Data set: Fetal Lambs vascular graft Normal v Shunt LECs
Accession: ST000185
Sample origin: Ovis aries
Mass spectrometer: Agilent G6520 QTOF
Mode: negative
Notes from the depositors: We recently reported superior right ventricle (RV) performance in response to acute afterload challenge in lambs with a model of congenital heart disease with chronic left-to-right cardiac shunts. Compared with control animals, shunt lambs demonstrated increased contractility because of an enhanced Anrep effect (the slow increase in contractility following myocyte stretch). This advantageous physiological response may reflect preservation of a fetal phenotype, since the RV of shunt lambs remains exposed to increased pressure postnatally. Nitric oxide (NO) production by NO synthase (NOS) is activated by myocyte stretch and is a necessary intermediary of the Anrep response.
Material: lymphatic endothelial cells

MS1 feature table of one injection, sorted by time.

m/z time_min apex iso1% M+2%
243.970 29.92 1.1e3 - -
434.875 29.92 1.0e3 - -
484.940 29.92 8.7e2 - -
462.896 29.92 8.6e2 - -
397.861 29.95 1.1e3 - -
438.857 29.97 1.4e3 - -
247.058 29.97 1.1e3 - -
297.242 29.97 9.6e2 - -
196.881 29.98 1.2e3 - -
249.975 29.98 1.1e3 - -
285.043 29.98 8.5e2 - -
176.931 29.98 7.8e2 - -
456.829 30.00 1.0e3 - -
365.020 30.00 8.5e2 - -
984.994 30.02 1.1e3 - -
335.901 30.02 8.3e2 - -
380.972 30.03 9.3e2 - -
135.973 30.03 9.2e2 - -
280.975 30.05 1.1e3 - -
1008.026 30.05 9.5e2 - -
476.837 30.05 8.1e2 - -
173.958 30.07 1.2e3 - -
234.922 30.07 8.2e2 - -
1040.047 30.08 1.3e3 - -
342.963 30.08 9.4e2 - -
402.981 30.08 9.1e2 - -
253.028 30.08 8.7e2 - -
430.969 30.08 8.1e2 - -
235.180 30.10 1.3e3 - -
194.933 30.13 1.4e3 - -
174.957 30.13 1.4e3 - -
304.990 30.13 1.2e3 - -
196.878 30.13 1.2e3 - -
439.112 30.13 1.2e3 - -
310.902 30.13 9.4e2 - -
339.197 30.13 9.3e2 - -
249.153 30.13 9.3e2 - -
422.847 30.13 8.2e2 - -
544.963 30.15 7.8e2 - -
253.024 30.17 9.2e2 - -
330.982 30.17 8.7e2 - -
305.217 30.18 1.4e3 - -
210.928 30.18 8.3e2 - -
161.002 30.20 1.1e3 - -
138.019 30.20 7.9e2 - -
233.923 30.22 9.4e2 - -
983.268 30.22 8.8e2 - -
256.897 30.22 8.8e2 - -
181.006 30.22 8.4e2 - -
416.806 30.22 8.2e2 - -
121.034 30.23 1.6e3 - -
280.236 30.23 1.4e3 - -
304.985 30.23 1.3e3 - -
252.901 30.23 1.0e3 - -
336.962 30.23 8.9e2 - -
284.265 30.27 1.5e3 - -
177.041 30.27 1.2e3 - -
277.198 30.27 9.0e2 - -
482.946 30.27 8.1e2 - -
218.924 30.28 1.4e3 - -
293.188 30.28 1.2e3 - -
137.039 30.28 8.7e2 - -
365.018 30.32 8.3e2 - -
222.030 30.33 8.3e2 - -
456.835 30.33 7.9e2 - -
258.921 30.35 1.6e3 - -
196.877 30.35 1.3e3 - -
440.852 30.35 1.2e3 - -
241.215 30.35 9.7e2 - -
156.947 30.35 8.9e2 - -
249.152 30.35 8.5e2 - -
286.912 30.37 1.5e3 - -
352.852 30.37 1.4e3 - -
201.112 30.37 1.3e3 - -
323.008 30.37 1.1e3 - -
1176.233 30.37 9.6e2 - -
155.945 30.37 9.2e2 - -
470.885 30.37 8.2e2 - -
284.268 30.38 1.4e3 - -
293.183 30.40 1.5e3 - -
241.972 30.40 8.4e2 - -
276.946 30.42 1.6e3 - -
216.926 30.42 1.4e3 - -
202.998 30.42 9.3e2 - -
297.242 30.42 9.0e2 - -
468.885 30.43 9.5e2 - -
185.153 30.43 8.8e2 - -
208.935 30.45 1.3e3 - -
440.862 30.45 9.5e2 - -
1016.987 30.47 1.0e3 - -
222.027 30.47 9.5e2 - -
380.972 30.47 8.4e2 - -
252.903 30.48 1.4e3 - -
404.979 30.48 8.7e2 - -
233.927 30.48 8.5e2 - -
498.883 30.50 8.3e2 - -
220.922 30.50 8.2e2 - -
319.229 30.52 1.1e3 - -
247.056 30.52 1.0e3 - -
330.984 30.52 9.4e2 - -
544.963 30.53 8.4e2 - -
402.976 30.57 1.1e3 - -
342.959 30.57 9.9e2 - -
867.005 30.57 8.7e2 - -
363.006 30.57 8.3e2 - -
439.116 30.58 1.0e3 - -
339.200 30.60 1.1e3 - -
438.853 30.62 1.4e3 - -
414.833 30.62 1.1e3 - -
323.007 30.62 9.2e2 - -
187.005 30.62 8.8e2 - -
304.988 30.63 1.6e3 - -
295.228 30.63 1.1e3 - -
293.183 30.67 1.4e3 - -
185.150 30.67 1.0e3 - -
1016.979 30.67 8.7e2 - -
177.038 30.67 8.7e2 - -
137.036 30.67 8.0e2 - -
209.005 30.67 8.0e2 - -
908.053 30.68 1.3e3 - -
165.000 30.68 8.7e2 - -
468.888 30.68 7.8e2 - -
210.926 30.70 9.3e2 - -
256.898 30.72 1.4e3 - -
171.102 30.72 9.4e2 - -
277.196 30.72 8.5e2 - -
436.862 30.73 1.4e3 - -
155.947 30.75 1.2e3 - -
293.188 30.75 1.2e3 - -
174.957 30.75 1.0e3 - -
350.847 30.75 8.8e2 - -
305.219 30.77 1.5e3 - -
285.099 30.77 1.0e3 - -
182.965 30.77 1.0e3 - -
422.847 30.78 8.0e2 - -
301.214 30.78 7.8e2 - -
196.876 30.80 1.4e3 - -
994.030 30.80 1.1e3 30 -
198.875 30.80 7.8e2 - -
445.196 30.82 1.2e3 - -
258.918 30.83 1.5e3 - -
486.940 30.87 8.1e2 - -
186.968 30.88 9.5e2 - -
233.924 30.88 9.0e2 - -
177.042 30.88 8.6e2 - -
404.978 30.88 7.9e2 - -
336.967 30.88 7.8e2 - -
208.070 30.90 1.2e3 - -
218.925 30.92 1.0e3 - -
297.152 30.92 9.9e2 - -
196.880 30.93 1.5e3 - -
305.215 30.93 1.4e3 - -
470.875 30.93 8.0e2 - -
269.245 30.95 9.5e2 - -
323.007 30.95 9.1e2 - -
216.926 30.97 1.4e3 - -
1161.970 30.97 8.7e2 - -
498.872 30.97 8.3e2 - -
194.935 30.98 1.3e3 - -
208.067 30.98 1.2e3 - -
448.892 30.98 7.9e2 - -
243.968 31.00 1.6e3 - -
406.864 31.00 1.2e3 - -
165.003 31.00 1.1e3 - -
210.930 31.00 7.9e2 - -
305.220 31.02 1.5e3 - -
203.005 31.02 9.7e2 - -
470.887 31.02 8.7e2 - -
249.147 31.03 9.6e2 - -
396.213 31.03 8.1e2 - -
269.249 31.05 7.8e2 - -
258.917 31.07 1.5e3 - -
414.834 31.07 1.0e3 - -
218.923 31.08 1.4e3 - -
984.995 31.08 1.2e3 - -
174.960 31.08 1.0e3 - -
312.170 31.08 8.4e2 - -
194.932 31.10 1.3e3 - -
223.023 31.10 1.0e3 - -
247.058 31.10 9.9e2 - -
482.940 31.10 8.0e2 - -
293.184 31.12 1.3e3 - -
277.206 31.12 1.1e3 - -
361.011 31.12 9.7e2 - -
234.920 31.12 8.4e2 - -
342.964 31.13 9.0e2 - -
436.860 31.15 1.5e3 - -
201.113 31.15 1.3e3 - -
171.102 31.15 1.1e3 - -
156.948 31.15 8.7e2 - -
181.006 31.15 7.8e2 - -
168.836 31.17 9.6e2 - -
330.981 31.17 7.9e2 - -
249.976 31.18 9.4e2 - -
176.927 31.18 7.9e2 - -
222.024 31.20 9.0e2 - -
443.252 31.20 8.0e2 - -
319.231 31.22 1.1e3 - -
170.833 31.22 1.1e3 - -
222.027 31.22 9.4e2 - -
434.880 31.22 9.2e2 - -
209.004 31.22 8.7e2 - -
424.837 31.22 8.5e2 - -
1186.149 31.22 8.3e2 - -
305.216 31.23 1.6e3 - -
445.186 31.23 1.4e3 - -
484.938 31.23 9.2e2 - -
422.852 31.23 7.8e2 - -
286.969 31.23 7.8e2 - -
284.267 31.25 1.5e3 - -
254.902 31.25 1.4e3 - -
402.971 31.25 1.1e3 - -
181.003 31.25 1.0e3 - -
440.854 31.25 1.0e3 - -
462.898 31.25 9.9e2 - -
361.006 31.25 9.6e2 - -
544.960 31.25 9.0e2 - -
196.877 31.27 1.4e3 - -
173.957 31.27 1.0e3 - -
186.972 31.27 9.3e2 - -
241.971 31.27 9.2e2 - -
867.003 31.27 8.7e2 - -
187.007 31.27 8.3e2 - -
220.924 31.27 8.2e2 - -
412.840 31.28 1.3e3 - -
460.902 31.28 8.0e2 - -
194.936 31.30 1.3e3 - -
486.946 31.30 8.4e2 - -
958.972 31.32 1.4e3 - -
138.020 31.32 9.2e2 - -
258.921 31.35 1.3e3 - -
414.843 31.35 8.8e2 - -
208.933 31.37 1.3e3 - -
498.871 31.37 8.9e2 - -
305.220 31.38 1.3e3 - -
404.980 31.38 8.2e2 - -
410.852 31.40 1.5e3 - -
286.912 31.40 1.2e3 - -
350.844 31.40 9.8e2 - -
310.900 31.40 8.5e2 - -
230.984 31.40 8.4e2 - -
482.943 31.40 7.9e2 - -
186.967 31.43 7.8e2 - -
278.941 31.45 1.2e3 29 -
185.155 31.45 8.9e2 - -
121.034 31.47 1.3e3 - -
297.245 31.47 9.1e2 - -
336.967 31.48 9.5e2 - -
122.968 31.50 1.2e3 - -
291.196 31.52 1.6e3 - -
280.236 31.52 1.2e3 - -
424.834 31.52 8.7e2 - -
323.008 31.52 8.2e2 - -
194.931 31.53 1.1e3 - -
223.022 31.53 9.7e2 - -
486.942 31.53 9.3e2 - -
280.973 31.53 8.9e2 - -
958.976 31.55 1.4e3 - -
218.924 31.55 9.4e2 - -
216.924 31.57 1.4e3 - -
295.228 31.57 8.9e2 - -
440.849 31.60 1.2e3 - -
249.975 31.60 1.0e3 - -
170.834 31.60 9.6e2 - -
247.055 31.62 1.1e3 - -
969.003 31.62 1.1e3 - -
137.037 31.62 8.7e2 - -
285.099 31.63 1.2e3 - -
258.922 31.65 1.2e3 - -
171.101 31.65 1.1e3 - -
196.880 31.65 1.1e3 - -
440.857 31.65 9.8e2 - -
243.968 31.67 1.3e3 - -
855.979 31.67 1.0e3 - -
361.005 31.67 8.8e2 - -
1006.030 31.67 8.2e2 - -
420.879 31.67 7.8e2 - -
243.966 31.68 1.4e3 - -
474.843 31.68 1.3e3 - -
208.936 31.68 1.1e3 - -
438.862 31.70 1.1e3 - -
247.054 31.70 9.9e2 - -
470.885 31.70 8.6e2 - -
330.978 31.70 8.3e2 - -
466.896 31.70 7.9e2 - -
434.873 31.72 1.0e3 - -
1032.982 31.72 9.1e2 - -
350.850 31.72 8.7e2 - -
1031.015 31.72 7.9e2 - -
438.856 31.73 1.5e3 - -
269.247 31.73 1.1e3 - -
882.997 31.77 1.3e3 - -
156.948 31.77 8.2e2 - -
194.932 31.78 1.3e3 - -
136.872 31.78 9.1e2 - -
352.857 31.80 9.3e2 - -
498.884 31.80 9.1e2 - -
780.038 31.80 8.3e2 - -
445.188 31.82 1.2e3 - -
498.876 31.82 9.0e2 - -
406.866 31.82 8.4e2 - -
181.004 31.82 8.2e2 - -
285.103 31.83 9.8e2 - -
174.957 31.83 9.4e2 - -
336.899 31.85 1.4e3 - -
258.918 31.85 1.4e3 - -
474.849 31.85 1.3e3 - -
241.217 31.87 1.2e3 - -
173.960 31.87 9.3e2 - -
288.910 31.87 8.8e2 - -
1161.973 31.87 8.3e2 - -
254.901 31.88 1.6e3 - -
304.983 31.88 1.3e3 - -
129.091 31.90 1.3e3 - -
280.238 31.90 1.2e3 - -
280.973 31.90 8.7e2 - -
220.924 31.92 8.9e2 - -
350.846 31.92 7.9e2 - -
278.944 31.93 1.5e3 - -
293.182 31.93 1.2e3 - -
436.866 31.93 1.2e3 - -
177.041 31.93 1.1e3 - -
286.972 31.93 8.1e2 - -
256.898 31.95 1.4e3 - -
410.850 31.97 1.5e3 - -
249.150 31.97 9.6e2 - -
473.248 31.97 7.8e2 - -
997.014 31.98 1.6e3 - -
319.231 31.98 1.4e3 - -
185.151 31.98 9.3e2 - -
137.035 31.98 8.2e2 - -
883.004 32.00 1.0e3 - -
323.006 32.00 8.5e2 - -
286.913 32.02 1.1e3 - -
352.849 32.02 1.1e3 - -
170.832 32.02 1.1e3 - -
194.931 32.02 1.1e3 - -
223.024 32.02 9.6e2 - -
181.002 32.02 8.2e2 - -
305.217 32.03 1.5e3 24 -
187.006 32.03 1.0e3 - -
544.962 32.03 9.3e2 - -
295.231 32.03 7.8e2 - -
160.915 32.03 7.7e2 - -
440.854 32.05 9.6e2 - -
208.070 32.07 1.4e3 - -
958.972 32.07 1.4e3 - -
969.000 32.07 1.2e3 - -
807.990 32.07 1.1e3 - -
1016.987 32.07 1.1e3 - -
342.965 32.07 8.3e2 - -
196.878 32.08 1.2e3 - -
173.959 32.08 1.1e3 - -
277.206 32.08 8.8e2 - -
258.921 32.12 1.3e3 - -
1186.149 32.12 9.0e2 - -
412.841 32.13 1.6e3 - -
297.240 32.13 9.0e2 - -
342.959 32.15 9.9e2 - -
406.862 32.15 9.6e2 - -
199.171 32.17 1.6e3 - -
235.180 32.17 1.1e3 - -
230.984 32.17 8.9e2 - -
402.977 32.17 8.5e2 - -
249.976 32.17 7.8e2 - -
361.006 32.18 9.8e2 - -
161.003 32.18 8.7e2 - -
293.182 32.20 1.4e3 - -
201.113 32.20 1.4e3 - -
474.846 32.20 1.3e3 - -
445.184 32.20 1.2e3 - -
252.903 32.20 1.2e3 - -
434.879 32.20 8.5e2 - -
208.070 32.22 1.3e3 - -
203.006 32.22 1.0e3 - -
241.972 32.22 7.8e2 - -
330.984 32.23 9.3e2 - -
249.149 32.23 8.1e2 - -
155.947 32.23 7.8e2 - -
194.934 32.25 1.3e3 - -
182.964 32.25 1.3e3 - -
247.057 32.25 1.2e3 - -
780.026 32.25 1.1e3 - -
414.835 32.25 9.3e2 - -
187.009 32.25 8.9e2 - -
365.014 32.25 8.6e2 - -
1036.067 32.25 8.1e2 - -
398.850 32.25 7.9e2 - -
438.856 32.27 1.5e3 - -
361.009 32.27 8.6e2 - -
470.884 32.27 8.3e2 - -
216.924 32.28 1.3e3 - -
256.896 32.30 1.0e3 - -
434.874 32.30 9.1e2 - -
468.894 32.30 8.0e2 - -
482.943 32.30 7.9e2 - -
326.187 32.32 8.1e2 - -
208.934 32.33 1.1e3 - -
432.900 32.33 8.4e2 - -
185.155 32.35 9.9e2 - -
